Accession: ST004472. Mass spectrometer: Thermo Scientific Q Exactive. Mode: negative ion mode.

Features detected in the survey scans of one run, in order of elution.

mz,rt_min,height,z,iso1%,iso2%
258.975,1.04,1.5e5,-,-,-
302.928,1.04,8.9e4,-,-,-
241.001,1.08,8.3e4,-,-,-
239.059,1.09,1.6e5,-,-,-
148.906,1.20,8.8e4,-,-,-
114.897,1.23,6.1e4,-,-,-
120.987,1.23,4.1e4,-,-,-
276.931,1.28,1.9e5,-,-,-
210.931,1.28,1.7e5,-,-,-
336.898,1.28,1.4e5,1,23,13
300.968,1.28,1.4e5,-,-,-
258.921,1.28,1.2e5,-,-,-
148.906,1.29,8.8e4,-,-,-
171.831,1.33,1.2e5,-,-,-
339.927,1.36,1.7e5,1,16,9
248.893,1.36,1.1e5,-,-,-
250.892,1.36,5.7e4,-,-,-
224.803,1.38,8.1e4,-,-,-
159.886,1.38,7.5e4,-,-,-
357.938,1.38,7.0e4,1,16,-
124.984,1.39,3.6e5,-,-,-
85.004,1.39,3.1e5,-,-,-
221.874,1.39,2.3e5,-,-,-
103.015,1.39,1.7e5,-,-,-
223.872,1.39,1.2e5,-,-,-
183.037,1.39,1.2e5,-,-,-
304.086,1.39,5.4e4,-,-,-
226.801,1.39,4.1e4,-,-,-
194.855,1.40,1.3e5,-,-,-
196.852,1.40,8.1e4,-,-,-
143.991,1.40,4.1e4,-,-,-
356.171,1.41,1.6e5,1,16,-
417.904,1.42,4.9e4,-,-,-
237.950,1.42,4.6e4,-,-,-
119.035,1.42,4.1e4,-,-,-
278.000,1.48,1.4e5,-,-,-
236.953,1.48,8.8e4,1,18,-
313.931,1.49,8.8e4,-,-,-
134.866,1.53,7.7e4,-,-,-
148.906,1.53,6.9e4,-,-,-
